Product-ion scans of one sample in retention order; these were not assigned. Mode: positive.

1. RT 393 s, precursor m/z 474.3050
125.096 | 2; 143.106 | 5; 151.002 | 11; 169.013 | 8; 178.997 | 8; 197.008 | 100; 215.018 | 22; 253.070 | 14; 271.080 | 3

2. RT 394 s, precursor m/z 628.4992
111.117 | 6; 117.091 | 14; 131.070 | 3; 133.086 | 100; 177.112 | 20; 447.347 | 3

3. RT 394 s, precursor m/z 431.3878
107.086 | 37; 109.101 | 36; 121.101 | 32; 133.101 | 33; 135.117 | 35; 145.101 | 41; 147.117 | 62; 149.132 | 24; 159.117 | 48; 161.132 | 40; 163.111 | 23; 173.132 | 27; 175.148 | 25; 187.148 | 23; 213.163 | 25; 227.179 | 26; 241.195 | 36; 247.241 | 29; 255.210 | 48; 287.272 | 25; 395.367 | 100; 413.380 | 41

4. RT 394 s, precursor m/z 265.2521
107.086 | 29; 109.101 | 46; 111.081 | 16; 111.117 | 25; 121.101 | 90; 123.117 | 18; 125.096 | 5; 125.132 | 5; 135.117 | 77; 137.132 | 9; 139.112 | 5; 149.132 | 32; 151.148 | 14; 153.127 | 5; 163.148 | 14; 165.163 | 10; 169.158 | 2; 177.164 | 3; 191.180 | 5; 205.194 | 2; 247.242 | 53; 265.252 | 100

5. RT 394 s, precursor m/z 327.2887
107.086 | 28; 109.101 | 97; 111.117 | 69; 119.085 | 33; 121.101 | 99; 123.117 | 66; 133.101 | 46; 135.117 | 42; 137.132 | 64; 147.116 | 45; 149.132 | 26; 151.003 | 39; 151.112 | 24; 155.143 | 100; 161.133 | 40; 165.127 | 20; 169.013 | 19; 175.148 | 32; 197.008 | 56; 273.256 | 40; 281.283 | 21; 291.269 | 27

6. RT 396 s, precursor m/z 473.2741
113.023 | 100; 131.034 | 3; 139.002 | 4; 157.013 | 9; 159.029 | 25; 166.997 | 5; 169.086 | 25; 175.023 | 3; 185.008 | 21; 194.992 | 5; 203.018 | 31; 213.002 | 6; 213.075 | 4; 217.158 | 2; 231.013 | 21; 259.081 | 12; 315.143 | 3; 447.346 | 3

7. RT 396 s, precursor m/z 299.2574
105.070 | 35; 107.086 | 42; 109.101 | 100; 111.117 | 48; 119.086 | 63; 121.101 | 52; 123.080 | 27; 123.117 | 48; 133.101 | 96; 135.117 | 29; 137.096 | 38; 137.132 | 26; 147.117 | 64; 149.132 | 28; 151.111 | 29; 161.132 | 52; 163.148 | 25; 165.127 | 22; 175.148 | 25; 189.163 | 19; 221.226 | 17; 245.226 | 50

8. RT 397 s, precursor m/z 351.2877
105.070 | 8; 107.086 | 13; 109.101 | 21; 111.044 | 9; 119.086 | 12; 121.101 | 12; 123.117 | 18; 133.101 | 25; 135.117 | 10; 147.116 | 31; 149.132 | 10; 161.132 | 19; 175.148 | 18; 189.163 | 13; 193.122 | 19; 203.180 | 10; 207.138 | 9; 221.153 | 11; 235.168 | 11; 287.272 | 12; 305.283 | 13; 333.278 | 100

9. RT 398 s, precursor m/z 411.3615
107.086 | 35; 109.101 | 100; 119.086 | 34; 121.101 | 48; 123.117 | 33; 133.101 | 41; 135.117 | 56; 147.116 | 36; 149.132 | 45; 161.132 | 56; 163.148 | 33; 175.148 | 59; 177.163 | 63; 189.163 | 54; 191.179 | 52; 201.163 | 33; 203.179 | 62; 215.179 | 32; 217.195 | 33; 229.194 | 28; 393.353 | 40; 411.362 | 61

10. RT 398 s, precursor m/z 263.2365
105.070 | 14; 107.086 | 18; 109.101 | 63; 119.086 | 21; 121.101 | 28; 123.117 | 34; 133.101 | 28; 135.117 | 25; 137.132 | 14; 147.117 | 24; 149.132 | 21; 151.148 | 11; 161.132 | 29; 163.148 | 21; 165.164 | 19; 175.148 | 24; 179.179 | 10; 189.164 | 15; 203.178 | 6; 219.211 | 7; 245.226 | 93; 263.236 | 100

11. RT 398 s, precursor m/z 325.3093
107.086 | 56; 109.101 | 69; 111.081 | 34; 111.117 | 43; 115.076 | 13; 121.101 | 91; 123.117 | 37; 125.096 | 38; 125.132 | 12; 135.117 | 100; 137.132 | 16; 139.111 | 43; 149.132 | 81; 153.127 | 36; 163.148 | 52; 167.142 | 21; 177.163 | 38; 181.158 | 12; 191.179 | 31; 205.195 | 13; 219.210 | 13; 289.288 | 27

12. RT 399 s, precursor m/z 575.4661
105.070 | 65; 107.086 | 64; 109.065 | 58; 109.101 | 100; 119.086 | 76; 121.101 | 94; 123.117 | 39; 125.096 | 45; 133.101 | 55; 135.117 | 43; 139.112 | 25; 145.101 | 26; 147.117 | 56; 149.132 | 74; 151.111 | 41; 159.117 | 52; 161.132 | 67; 175.148 | 25; 277.215 | 75; 295.227 | 25; 395.366 | 66; 413.376 | 70

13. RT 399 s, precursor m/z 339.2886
107.086 | 32; 109.101 | 72; 111.081 | 18; 111.117 | 30; 121.101 | 69; 123.117 | 24; 125.096 | 11; 125.133 | 5; 135.117 | 68; 137.132 | 9; 139.112 | 9; 149.132 | 35; 153.127 | 4; 163.148 | 18; 165.164 | 5; 177.164 | 11; 191.001 | 11; 191.180 | 8; 247.241 | 27; 265.252 | 39; 321.279 | 4; 339.289 | 100

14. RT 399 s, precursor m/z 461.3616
107.049 | 23; 107.086 | 25; 109.101 | 37; 111.117 | 18; 119.086 | 19; 121.101 | 29; 123.117 | 24; 133.101 | 27; 135.116 | 26; 145.101 | 22; 147.117 | 20; 149.132 | 21; 161.096 | 21; 161.132 | 29; 189.091 | 36; 301.288 | 31; 343.300 | 21; 379.336 | 20; 383.330 | 18; 397.346 | 25; 425.341 | 68; 443.352 | 100

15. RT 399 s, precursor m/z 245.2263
105.070 | 17; 107.086 | 10; 109.101 | 14; 119.085 | 18; 121.101 | 23; 123.117 | 6; 125.096 | 2; 133.101 | 28; 135.117 | 16; 137.133 | 5; 147.116 | 29; 149.132 | 17; 151.148 | 2; 157.101 | 2; 161.133 | 27; 163.148 | 20; 175.148 | 20; 189.163 | 18; 194.009 | 1; 203.179 | 7; 217.196 | 1; 245.226 | 100

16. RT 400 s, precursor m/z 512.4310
109.102 | 3; 110.097 | 9; 111.081 | 6; 120.081 | 8; 121.065 | 12; 123.117 | 2; 126.091 | 23; 133.086 | 5; 138.091 | 100; 139.075 | 20; 142.027 | 8; 156.102 | 73; 174.112 | 28; 446.403 | 2; 458.400 | 2; 471.345 | 5; 476.408 | 6; 494.333 | 8; 494.419 | 60; 512.430 | 31

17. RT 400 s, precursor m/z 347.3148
103.076 | 6; 107.071 | 24; 107.086 | 4; 109.101 | 12; 111.117 | 5; 119.085 | 4; 121.101 | 7; 133.086 | 94; 135.116 | 5; 144.843 | 3; 147.117 | 5; 151.096 | 100; 161.132 | 14; 163.078 | 3; 175.148 | 5; 179.107 | 3; 189.164 | 4; 221.153 | 3; 287.274 | 5

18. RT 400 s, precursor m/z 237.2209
107.086 | 32; 109.101 | 42; 111.080 | 13; 111.117 | 12; 113.096 | 3; 121.101 | 55; 123.117 | 33; 125.096 | 9; 125.132 | 4; 127.112 | 4; 135.117 | 71; 137.132 | 20; 139.112 | 6; 149.132 | 49; 151.148 | 5; 153.127 | 5; 163.148 | 27; 167.143 | 5; 177.164 | 9; 191.179 | 3; 219.210 | 100; 237.221 | 89

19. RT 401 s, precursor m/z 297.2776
107.086 | 54; 109.101 | 58; 111.080 | 25; 111.117 | 36; 121.101 | 83; 123.117 | 25; 125.096 | 20; 125.133 | 9; 135.117 | 100; 137.132 | 13; 139.112 | 25; 149.132 | 68; 151.148 | 12; 153.127 | 20; 163.148 | 42; 165.163 | 11; 167.143 | 10; 177.164 | 26; 183.138 | 17; 191.179 | 23; 247.242 | 66; 265.252 | 35

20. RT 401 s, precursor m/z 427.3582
107.086 | 35; 109.101 | 56; 119.086 | 38; 121.101 | 49; 123.117 | 39; 133.101 | 45; 135.117 | 41; 145.101 | 38; 147.117 | 45; 159.116 | 38; 161.132 | 34; 163.148 | 30; 173.096 | 36; 173.132 | 27; 175.148 | 48; 177.164 | 38; 187.148 | 36; 189.163 | 38; 201.163 | 59; 203.179 | 37; 215.179 | 50; 409.347 | 100

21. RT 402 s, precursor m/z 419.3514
105.070 | 25; 107.086 | 32; 109.101 | 45; 111.117 | 18; 119.086 | 25; 121.101 | 28; 123.117 | 33; 133.101 | 30; 135.116 | 28; 143.070 | 66; 147.117 | 24; 149.132 | 18; 159.117 | 24; 161.133 | 23; 163.148 | 27; 173.133 | 22; 179.107 | 17; 187.148 | 24; 201.163 | 24; 291.267 | 100; 383.330 | 21; 401.344 | 39

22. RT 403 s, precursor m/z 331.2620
105.070 | 24; 107.086 | 24; 109.102 | 37; 119.086 | 35; 121.101 | 52; 123.117 | 9; 131.085 | 20; 133.101 | 24; 135.117 | 30; 145.101 | 19; 147.117 | 35; 149.132 | 18; 159.117 | 9; 161.132 | 31; 173.132 | 18; 175.148 | 30; 185.133 | 7; 189.163 | 25; 203.180 | 21; 235.169 | 23; 247.168 | 10; 331.263 | 100

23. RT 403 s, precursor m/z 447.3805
107.086 | 18; 109.101 | 23; 121.101 | 18; 123.117 | 15; 133.101 | 15; 135.117 | 23; 145.101 | 22; 147.116 | 24; 149.132 | 18; 157.101 | 32; 159.117 | 38; 161.132 | 16; 173.132 | 25; 175.112 | 19; 185.132 | 17; 187.148 | 13; 199.148 | 15; 239.179 | 15; 253.195 | 21; 295.242 | 14; 393.351 | 100; 411.363 | 57

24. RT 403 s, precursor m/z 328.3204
109.101 | 18; 110.105 | 2; 111.117 | 10; 123.117 | 7; 137.132 | 3; 310.309 | 34; 311.294 | 100; 328.322 | 11

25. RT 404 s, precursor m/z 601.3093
177.028 | 6; 179.068 | 18; 213.028 | 5; 215.044 | 3; 241.023 | 3; 259.034 | 44; 287.101 | 2; 315.096 | 100; 369.106 | 5; 371.124 | 2; 397.102 | 3; 397.176 | 2; 425.169 | 5; 427.185 | 4; 443.180 | 14; 445.195 | 3; 471.174 | 21; 499.242 | 60; 501.258 | 10; 527.237 | 28; 545.247 | 19; 601.311 | 60

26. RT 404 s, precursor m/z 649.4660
137.020 | 3; 137.096 | 3; 159.116 | 3; 163.074 | 3; 166.096 | 3; 177.125 | 3; 181.121 | 3; 191.141 | 3; 195.099 | 26; 205.120 | 3; 207.099 | 50; 209.115 | 39; 221.115 | 100; 234.123 | 15; 251.125 | 46; 281.135 | 25; 297.023 | 4; 319.224 | 18; 321.239 | 3; 351.214 | 33; 353.231 | 3; 631.436 | 11

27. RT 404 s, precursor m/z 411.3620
105.070 | 24; 107.086 | 26; 109.101 | 35; 119.086 | 20; 121.101 | 21; 123.117 | 24; 133.101 | 23; 135.117 | 25; 145.101 | 35; 147.117 | 32; 149.132 | 20; 157.101 | 54; 159.117 | 44; 161.132 | 22; 171.116 | 22; 173.132 | 22; 175.111 | 36; 187.148 | 19; 239.179 | 19; 253.195 | 27; 393.352 | 88; 411.362 | 100

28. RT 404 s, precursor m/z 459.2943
127.039 | 25; 153.018 | 10; 171.029 | 13; 199.023 | 100; 217.034 | 19

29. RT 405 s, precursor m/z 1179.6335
179.068 | 5; 259.034 | 14; 315.096 | 50; 427.186 | 2; 443.180 | 5; 471.175 | 13; 499.242 | 30; 501.258 | 5; 527.237 | 29; 545.247 | 19; 601.310 | 100

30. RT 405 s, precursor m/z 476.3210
127.039 | 15; 153.018 | 6; 171.028 | 8; 199.023 | 100; 217.034 | 27; 273.096 | 3

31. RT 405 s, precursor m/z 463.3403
107.086 | 11; 109.102 | 19; 111.117 | 13; 121.101 | 16; 133.101 | 12; 135.117 | 11; 145.101 | 16; 159.117 | 11; 163.075 | 12; 165.091 | 16; 185.132 | 13; 205.122 | 12; 217.122 | 11; 245.153 | 16; 259.169 | 27; 287.200 | 13; 339.304 | 28; 353.319 | 15; 385.310 | 11; 399.325 | 74; 417.336 | 100; 463.334 | 82

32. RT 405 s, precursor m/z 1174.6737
152.994 | 3; 162.979 | 3; 180.989 | 52; 219.005 | 6; 235.000 | 10; 237.052 | 14; 244.984 | 7; 262.995 | 100; 275.067 | 3; 291.062 | 3; 293.114 | 5; 319.057 | 23; 337.068 | 3; 347.125 | 3; 375.120 | 9; 393.130 | 8; 449.193 | 8

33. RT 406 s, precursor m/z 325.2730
107.086 | 30; 109.101 | 65; 111.044 | 40; 111.117 | 30; 121.101 | 73; 123.117 | 35; 125.060 | 8; 125.096 | 13; 135.117 | 55; 137.132 | 19; 149.096 | 7; 149.133 | 28; 159.116 | 7; 163.148 | 20; 177.164 | 6; 211.205 | 40; 261.256 | 8; 279.267 | 33; 289.253 | 12; 307.190 | 15; 307.262 | 100; 325.273 | 31

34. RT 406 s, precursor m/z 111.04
102.956 | 92; 106.015 | 100

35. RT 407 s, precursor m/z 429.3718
107.086 | 29; 109.101 | 48; 111.117 | 22; 121.101 | 25; 123.117 | 31; 131.086 | 22; 133.101 | 28; 135.117 | 28; 145.101 | 36; 147.117 | 32; 149.132 | 36; 157.101 | 49; 159.117 | 54; 161.132 | 26; 173.133 | 25; 175.111 | 46; 177.127 | 25; 185.133 | 21; 189.127 | 21; 253.195 | 27; 393.351 | 89; 411.362 | 100

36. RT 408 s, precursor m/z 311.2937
107.086 | 58; 109.101 | 69; 111.081 | 38; 111.117 | 31; 115.076 | 14; 121.101 | 85; 123.117 | 33; 125.096 | 48; 129.090 | 12; 135.117 | 100; 137.132 | 18; 139.112 | 39; 149.132 | 78; 153.127 | 30; 163.148 | 48; 167.143 | 22; 177.164 | 26; 191.179 | 22; 209.117 | 28; 237.112 | 17; 275.273 | 35; 293.211 | 23

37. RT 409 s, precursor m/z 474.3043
149.060 | 2; 151.002 | 16; 169.013 | 100; 178.997 | 5; 187.024 | 3; 197.008 | 72; 215.018 | 8; 225.075 | 13; 253.070 | 7; 271.080 | 2; 281.138 | 7; 447.346 | 3

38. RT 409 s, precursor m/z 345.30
103.076 | 6; 107.086 | 5; 109.101 | 92; 111.117 | 20; 117.091 | 3; 121.003 | 3; 121.100 | 3; 123.117 | 46; 137.133 | 22; 151.148 | 4; 226.215 | 20; 253.252 | 15; 271.262 | 22; 279.056 | 3; 327.289 | 100

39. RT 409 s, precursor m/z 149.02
105.034 | 100; 107.086 | 3; 121.028 | 15; 121.101 | 2; 131.049 | 3; 149.023 | 87

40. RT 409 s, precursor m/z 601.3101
177.028 | 4; 179.068 | 17; 213.028 | 4; 215.044 | 3; 241.023 | 2; 259.034 | 41; 287.100 | 3; 315.096 | 100; 369.107 | 5; 371.122 | 3; 397.102 | 3; 425.170 | 5; 427.184 | 3; 443.180 | 14; 445.196 | 3; 453.163 | 2; 471.175 | 18; 499.242 | 61; 501.256 | 8; 527.237 | 29; 545.247 | 20; 601.310 | 60

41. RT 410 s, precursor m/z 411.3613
105.070 | 21; 107.086 | 33; 109.101 | 39; 119.086 | 21; 121.101 | 41; 123.117 | 24; 133.101 | 31; 135.117 | 33; 145.101 | 26; 147.117 | 29; 149.132 | 20; 157.101 | 35; 159.117 | 51; 161.132 | 28; 173.132 | 19; 177.127 | 19; 185.132 | 16; 187.148 | 16; 201.164 | 29; 253.195 | 25; 393.351 | 100; 411.362 | 83

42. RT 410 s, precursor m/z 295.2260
105.070 | 24; 107.086 | 42; 109.101 | 47; 111.081 | 16; 119.086 | 26; 121.101 | 33; 123.117 | 17; 125.096 | 53; 133.101 | 35; 135.117 | 32; 137.096 | 18; 145.101 | 18; 147.117 | 34; 149.132 | 24; 151.112 | 70; 161.132 | 32; 163.111 | 20; 165.128 | 29; 179.143 | 27; 249.221 | 19; 259.205 | 18; 277.216 | 100

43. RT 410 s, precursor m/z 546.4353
108.081 | 7; 109.065 | 6; 111.081 | 6; 112.076 | 4; 124.076 | 7; 126.091 | 5; 136.075 | 26; 137.059 | 41; 142.086 | 28; 154.086 | 100; 155.070 | 23; 172.097 | 74; 190.107 | 34; 208.118 | 4; 350.340 | 4; 356.350 | 4; 380.351 | 4; 474.393 | 6; 492.403 | 13; 510.414 | 59; 528.425 | 30

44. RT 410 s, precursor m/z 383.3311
107.086 | 36; 109.101 | 71; 118.086 | 48; 119.085 | 29; 121.101 | 46; 123.117 | 29; 127.112 | 72; 133.101 | 45; 135.117 | 71; 147.117 | 66; 149.132 | 53; 159.116 | 36; 161.132 | 100; 163.148 | 35; 175.148 | 56; 187.147 | 27; 189.163 | 35; 201.163 | 40; 203.179 | 38; 215.179 | 52; 365.320 | 62; 383.328 | 70

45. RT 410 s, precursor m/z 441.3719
107.086 | 43; 109.101 | 100; 111.117 | 35; 119.086 | 52; 121.101 | 66; 123.117 | 62; 133.101 | 45; 135.117 | 45; 137.132 | 41; 147.116 | 35; 149.133 | 36; 159.117 | 33; 161.132 | 40; 173.132 | 32; 175.148 | 45; 189.164 | 38; 191.179 | 35; 221.190 | 64; 269.226 | 32; 405.352 | 79; 423.369 | 56; 441.371 | 49

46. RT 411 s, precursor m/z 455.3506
107.086 | 6; 109.101 | 12; 119.086 | 5; 121.101 | 10; 123.117 | 12; 133.101 | 5; 135.117 | 8; 147.116 | 4; 149.132 | 6; 161.132 | 7; 173.132 | 4; 187.148 | 6; 189.164 | 5; 191.179 | 7; 255.209 | 5; 325.290 | 5; 351.267 | 7; 357.276 | 6; 395.332 | 5; 419.329 | 13; 437.341 | 100; 455.352 | 40

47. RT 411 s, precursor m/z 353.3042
105.070 | 17; 107.086 | 43; 109.101 | 100; 111.117 | 39; 119.086 | 20; 121.101 | 55; 123.117 | 66; 125.096 | 93; 133.101 | 19; 135.117 | 46; 137.132 | 34; 139.112 | 17; 147.117 | 23; 149.133 | 23; 161.132 | 24; 163.148 | 20; 173.132 | 22; 179.180 | 17; 189.112 | 34; 203.180 | 30; 317.284 | 24; 335.294 | 52

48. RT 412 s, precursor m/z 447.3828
105.070 | 16; 107.086 | 23; 109.101 | 37; 111.117 | 18; 119.085 | 17; 121.101 | 43; 123.117 | 20; 133.101 | 22; 135.116 | 26; 145.101 | 19; 147.117 | 23; 149.132 | 18; 157.101 | 16; 159.117 | 30; 161.132 | 21; 201.163 | 16; 239.179 | 16; 253.195 | 18; 295.241 | 23; 393.351 | 100; 411.363 | 72; 429.379 | 27

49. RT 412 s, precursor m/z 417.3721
105.070 | 11; 109.101 | 15; 121.101 | 9; 123.117 | 10; 133.101 | 12; 135.117 | 12; 145.101 | 11; 147.117 | 14; 149.132 | 10; 159.117 | 36; 161.132 | 13; 173.132 | 13; 177.127 | 8; 187.148 | 14; 199.148 | 8; 201.163 | 12; 213.163 | 15; 215.179 | 9; 241.195 | 11; 255.210 | 11; 381.351 | 57; 399.362 | 100

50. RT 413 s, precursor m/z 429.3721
107.086 | 28; 109.101 | 30; 121.101 | 23; 123.117 | 21; 133.101 | 23; 135.117 | 25; 145.101 | 20; 147.117 | 25; 149.132 | 22; 157.101 | 24; 159.117 | 37; 161.132 | 18; 173.133 | 17; 175.112 | 20; 239.179 | 17; 253.195 | 30; 271.205 | 19; 281.226 | 17; 295.240 | 20; 393.351 | 95; 411.362 | 100; 429.374 | 34

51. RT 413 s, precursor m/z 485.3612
109.101 | 42; 121.101 | 16; 123.117 | 50; 133.101 | 13; 135.117 | 14; 137.132 | 100; 149.132 | 16; 161.132 | 14; 173.132 | 16; 179.179 | 14; 191.179 | 14; 201.163 | 18; 207.138 | 10; 225.039 | 10; 231.138 | 10; 233.153 | 12; 245.153 | 23; 247.168 | 18; 351.303 | 14; 379.335 | 12; 425.341 | 47; 485.361 | 51

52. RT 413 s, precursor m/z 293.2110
105.070 | 6; 107.086 | 11; 109.102 | 12; 111.081 | 5; 119.085 | 9; 121.101 | 11; 123.080 | 8; 125.096 | 7; 133.101 | 7; 135.117 | 7; 137.096 | 6; 145.101 | 8; 149.096 | 15; 151.112 | 100; 159.116 | 7; 163.111 | 20; 165.127 | 6; 177.127 | 14; 205.122 | 5; 223.133 | 18; 275.200 | 20; 293.211 | 55

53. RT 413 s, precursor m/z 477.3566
109.101 | 13; 111.117 | 10; 133.101 | 12; 145.101 | 7; 159.116 | 8; 177.090 | 13; 205.122 | 8; 213.163 | 7; 259.170 | 11; 273.185 | 12; 287.200 | 9; 301.215 | 14; 353.319 | 24; 367.337 | 8; 369.352 | 9; 371.331 | 8; 395.328 | 9; 399.325 | 100; 413.340 | 90; 431.351 | 24; 441.335 | 13; 459.345 | 8

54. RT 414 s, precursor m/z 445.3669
107.086 | 21; 109.101 | 32; 111.117 | 18; 121.101 | 21; 123.117 | 21; 131.085 | 16; 133.101 | 20; 135.117 | 28; 145.101 | 25; 147.117 | 22; 149.132 | 18; 159.117 | 20; 163.148 | 18; 165.091 | 29; 173.096 | 23; 191.106 | 20; 367.336 | 15; 381.351 | 26; 385.346 | 22; 409.346 | 46; 427.357 | 88; 445.371 | 100

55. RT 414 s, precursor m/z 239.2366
105.034 | 11; 109.101 | 100; 111.117 | 5; 123.117 | 31; 137.132 | 8; 163.075 | 8

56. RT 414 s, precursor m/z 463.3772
107.086 | 46; 109.101 | 53; 111.117 | 41; 121.101 | 42; 123.117 | 42; 133.101 | 42; 135.117 | 50; 145.101 | 55; 147.117 | 37; 149.132 | 36; 159.117 | 44; 161.132 | 38; 163.148 | 39; 199.148 | 29; 241.194 | 30; 275.273 | 47; 367.336 | 39; 381.351 | 100; 385.347 | 38; 409.346 | 98; 427.357 | 81; 445.372 | 32

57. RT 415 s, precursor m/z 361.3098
105.070 | 30; 107.086 | 61; 109.101 | 70; 111.117 | 25; 119.086 | 47; 121.101 | 54; 123.117 | 43; 133.101 | 69; 135.117 | 59; 137.132 | 22; 147.116 | 65; 149.132 | 41; 161.132 | 100; 163.148 | 31; 175.148 | 45; 177.163 | 27; 189.163 | 44; 203.179 | 33; 217.195 | 22; 221.153 | 29; 301.288 | 48; 333.248 | 57

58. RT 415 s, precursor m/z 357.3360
107.086 | 47; 109.101 | 68; 111.081 | 36; 111.117 | 39; 115.076 | 16; 121.101 | 84; 123.117 | 38; 125.096 | 40; 135.117 | 100; 137.132 | 15; 139.112 | 44; 149.132 | 75; 153.127 | 35; 163.148 | 57; 167.143 | 23; 177.163 | 39; 181.159 | 17; 191.179 | 32; 205.195 | 22; 219.211 | 14; 303.304 | 37; 321.315 | 15

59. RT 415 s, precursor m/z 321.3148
107.086 | 24; 109.101 | 71; 111.081 | 10; 111.117 | 49; 113.096 | 6; 121.101 | 54; 123.117 | 46; 125.132 | 13; 135.117 | 57; 137.132 | 22; 149.132 | 41; 151.148 | 11; 163.148 | 23; 165.164 | 6; 177.163 | 16; 191.180 | 9; 205.195 | 8; 219.210 | 8; 233.226 | 8; 247.242 | 6; 303.304 | 69; 321.314 | 100

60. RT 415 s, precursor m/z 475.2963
251.046 | 47; 307.109 | 100; 363.171 | 84

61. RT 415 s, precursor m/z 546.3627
151.075 | 3; 169.049 | 3; 177.054 | 10; 179.070 | 11; 195.065 | 5; 205.049 | 9; 207.065 | 23; 223.060 | 35; 225.075 | 2; 233.044 | 4; 241.070 | 7; 251.055 | 100; 269.065 | 26; 279.122 | 13; 297.133 | 7; 307.117 | 8; 325.128 | 7

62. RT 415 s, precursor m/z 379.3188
107.086 | 52; 109.101 | 84; 111.117 | 29; 119.086 | 29; 121.101 | 52; 123.117 | 43; 133.101 | 60; 135.117 | 44; 147.117 | 51; 149.132 | 42; 153.091 | 28; 157.101 | 100; 159.117 | 36; 161.132 | 90; 163.148 | 38; 175.148 | 42; 177.164 | 29; 189.164 | 43; 203.179 | 48; 221.153 | 48; 301.289 | 58; 361.310 | 55

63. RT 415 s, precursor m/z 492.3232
251.046 | 10; 307.109 | 41; 363.171 | 100; 419.234 | 10

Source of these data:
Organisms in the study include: Homo sapiens, Felis catus
Instrument: qExactive
Sample: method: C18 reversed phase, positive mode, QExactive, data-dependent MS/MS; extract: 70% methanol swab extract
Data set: Fermentation Festival Samples GNPS
Keywords: Fermentation
